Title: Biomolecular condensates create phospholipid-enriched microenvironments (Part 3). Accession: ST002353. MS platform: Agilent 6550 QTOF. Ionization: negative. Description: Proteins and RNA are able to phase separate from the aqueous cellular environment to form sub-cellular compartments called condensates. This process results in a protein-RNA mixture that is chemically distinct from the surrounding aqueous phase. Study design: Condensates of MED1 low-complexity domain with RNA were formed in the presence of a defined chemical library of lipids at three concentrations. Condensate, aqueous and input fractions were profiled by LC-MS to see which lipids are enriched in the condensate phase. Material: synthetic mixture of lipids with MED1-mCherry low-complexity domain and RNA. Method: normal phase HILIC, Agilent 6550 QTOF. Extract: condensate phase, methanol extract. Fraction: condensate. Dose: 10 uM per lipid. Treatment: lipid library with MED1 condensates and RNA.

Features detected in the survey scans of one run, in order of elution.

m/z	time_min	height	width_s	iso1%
363.933	23.03	2.6e4	122	-
453.892	23.03	2.2e4	80	-
376.909	23.03	1.8e4	69	-
512.910	23.03	1.6e4	54	-
604.861	23.03	1.5e4	45	-
434.885	23.03	8.7e3	17	-
375.903	23.04	1.5e4	37	-
706.842	23.04	1.4e4	41	-
496.901	23.04	1.2e4	34	-
509.878	23.04	1.0e4	28	-
680.845	23.04	1.0e4	23	-
553.862	23.04	9.6e3	17	-
314.920	23.04	9.4e3	10	-
283.264	23.04	7.9e3	13	-
396.919	23.06	3.5e4	137	-
586.859	23.06	2.9e4	102	-
561.860	23.06	2.8e4	112	-
601.871	23.06	2.4e4	77	-
361.899	23.06	2.1e4	68	-
690.833	23.06	1.7e4	60	-
392.928	23.06	1.4e4	44	-
570.845	23.06	1.0e4	26	-
613.853	23.06	9.7e3	19	-
211.974	23.06	9.6e3	25	-
679.847	23.06	9.5e3	15	-
426.898	23.06	9.2e3	20	-
668.830	23.06	9.0e3	13	-
294.944	23.06	8.3e3	10	-
768.809	23.06	7.2e3	6	-
543.851	23.07	3.3e4	127	-
366.927	23.07	1.9e4	88	-
563.857	23.07	1.6e4	55	-
306.961	23.07	1.6e4	54	-
409.936	23.07	1.4e4	47	-
309.171	23.07	1.3e4	54	-
794.806	23.07	1.2e4	29	-
564.855	23.07	1.1e4	29	-
693.828	23.09	2.2e4	78	67
407.940	23.09	2.1e4	92	-
304.927	23.09	1.7e4	83	-
511.912	23.09	1.3e4	32	-
286.991	23.09	1.2e4	64	-
707.838	23.09	1.0e4	21	-
600.873	23.09	9.6e3	27	-
200.953	23.09	8.5e3	14	-
809.817	23.09	8.2e3	7	-
366.890	23.09	8.1e3	7	-
293.891	23.11	2.3e4	127	-
487.878	23.11	1.7e4	56	-
188.972	23.11	1.6e4	67	-
157.001	23.11	1.5e4	92	-
528.886	23.11	1.5e4	53	-
278.929	23.11	1.4e4	56	-
277.932	23.11	1.4e4	38	-
664.836	23.11	1.3e4	34	-
324.917	23.11	9.1e3	14	-
449.898	23.11	8.2e3	14	-
752.798	23.11	7.9e3	7	-
812.810	23.11	7.0e3	7	-
602.869	23.12	3.0e4	86	51
406.902	23.12	2.5e4	98	38
438.928	23.12	2.1e4	83	-
797.802	23.12	1.3e4	31	-
270.994	23.12	8.2e3	10	-
616.878	23.12	8.0e3	14	-
662.836	23.12	7.9e3	12	-
174.956	23.14	2.7e4	193	-
168.965	23.14	2.0e4	85	-
311.903	23.14	1.7e4	69	-
437.931	23.14	1.3e4	57	-
455.001	23.14	1.2e4	40	-
468.903	23.14	9.4e3	25	-
301.932	23.16	3.9e4	151	-
317.944	23.16	1.6e4	78	-
581.938	23.16	1.3e4	48	-
465.872	23.16	1.0e4	15	-
542.901	23.16	1.0e4	27	-
488.051	23.16	8.9e3	17	-
541.904	23.16	8.7e3	20	-
499.894	23.17	2.8e4	90	-
468.014	23.17	1.5e4	69	-
527.890	23.17	1.4e4	47	-
705.844	23.17	1.3e4	38	-
329.963	23.17	1.1e4	22	-
813.810	23.17	9.5e3	19	-
423.916	23.19	2.0e4	79	-
405.904	23.19	1.7e4	77	-
312.904	23.19	1.7e4	69	-
197.958	23.19	8.5e3	16	-
332.914	23.21	1.7e4	73	-
44.997	23.21	1.1e4	44	-
381.977	23.22	3.6e4	76	-
291.948	23.24	1.0e4	21	-
330.919	23.26	3.1e4	108	-
424.912	23.27	3.0e4	106	-
212.971	23.29	3.6e4	270	-
164.985	23.29	9.7e3	21	-
198.955	23.31	3.5e4	303	-
315.948	23.31	3.0e4	120	-
419.919	23.34	1.0e4	30	-
395.993	23.36	1.2e4	48	-
167.019	23.36	9.0e3	11	-
330.960	23.37	2.1e4	103	-
487.050	23.39	3.4e4	203	26
505.060	23.41	2.4e4	85	-
341.003	23.42	1.8e4	92	-
319.115	23.44	3.5e4	95	-
303.929	23.44	2.2e4	97	-
360.951	23.47	1.3e4	77	-
316.044	23.49	2.6e4	213	-
308.107	23.55	1.9e4	81	-
303.188	23.57	1.4e4	9	-
195.906	23.62	1.3e4	67	-
345.939	23.64	1.6e4	84	-
256.978	23.64	1.4e4	87	-
168.989	23.64	1.4e4	17	-
303.183	23.64	1.3e4	5	-
592.095	23.69	1.3e4	62	-
345.999	23.70	3.4e4	216	-
274.076	23.72	1.2e4	56	-
261.109	23.74	2.0e4	77	-
346.935	23.79	2.1e4	108	-
343.005	23.79	1.5e4	79	-
611.205	23.89	1.8e4	55	-
261.073	23.89	1.2e4	34	-
300.981	23.89	1.1e4	21	-
137.992	23.90	1.6e4	141	-
44.997	23.92	1.2e4	23	-
283.264	23.93	9.6e3	6	-
174.041	23.95	1.4e4	69	-
274.076	23.97	1.0e4	6	-
270.994	23.98	1.1e4	10	-
117.020	24.02	1.1e4	14	-
144.993	24.02	9.1e3	5	-
262.068	24.04	2.2e4	84	-
578.079	24.17	1.8e4	50	-
289.265	24.27	1.7e4	30	-
255.233	24.28	1.4e4	37	-
294.091	24.35	2.4e4	65	-
168.990	24.35	1.4e4	7	-
289.273	24.43	1.7e4	4	-
256.979	24.45	1.3e4	4	-
256.979	24.58	1.3e4	37	-
167.019	24.68	1.3e4	41	-
152.007	24.76	1.7e4	145	-
61.988	24.83	4.1e4	60	-
391.007	24.86	1.7e4	37	-
270.995	24.86	1.0e4	33	-
357.027	24.88	1.2e4	27	-
136.992	24.91	6.5e3	14	-
270.000	24.91	6.5e3	17	-
308.998	24.93	7.4e3	12	-
76.970	24.94	6.1e3	14	-
193.017	24.98	1.4e4	11	-
312.972	24.99	7.7e3	12	-
405.022	25.01	1.5e4	30	-
254.993	25.03	9.1e3	11	-
323.004	25.03	4.5e3	7	-
154.006	25.03	4.4e3	13	-
182.965	25.04	6.4e3	12	-
330.977	25.04	4.7e3	8	-
164.985	25.06	3.5e4	46	-
178.004	25.06	1.8e4	38	-
174.038	25.06	7.9e3	8	-
171.070	25.06	7.2e3	16	-
294.015	25.06	5.3e3	12	-
337.011	25.06	4.3e3	7	-
340.007	25.08	1.4e4	25	-
221.020	25.08	9.3e3	6	-
325.986	25.08	7.4e3	14	-
370.990	25.08	6.1e3	7	-
166.022	25.08	4.2e3	9	-
387.007	25.08	3.9e3	14	-
296.009	25.09	2.5e4	22	-
297.006	25.09	2.1e4	22	20
207.995	25.09	1.9e4	24	-
61.018	25.09	1.4e4	125	-
341.006	25.09	1.3e4	37	-
209.993	25.09	7.8e3	19	-
293.011	25.09	5.7e3	13	-
165.985	25.09	5.7e3	17	-
73.029	25.09	5.3e3	26	-
179.000	25.11	3.7e4	48	15
208.992	25.11	2.8e4	30	-
252.999	25.11	2.8e4	25	25
252.003	25.11	2.3e4	22	-
251.007	25.11	1.0e4	20	-
210.989	25.11	8.7e3	27	-
339.016	25.11	8.3e3	19	-
269.006	25.11	7.8e3	10	-
239.024	25.11	6.1e3	8	-
277.999	25.11	5.8e3	20	-
238.032	25.11	5.7e3	6	-
373.005	25.13	1.0e4	33	-
207.000	25.13	7.1e3	32	-
166.983	25.13	6.6e3	20	-
358.012	25.13	3.8e3	9	-
163.988	25.14	1.8e4	37	-
295.011	25.14	1.3e4	25	-
101.061	25.14	9.8e3	77	-
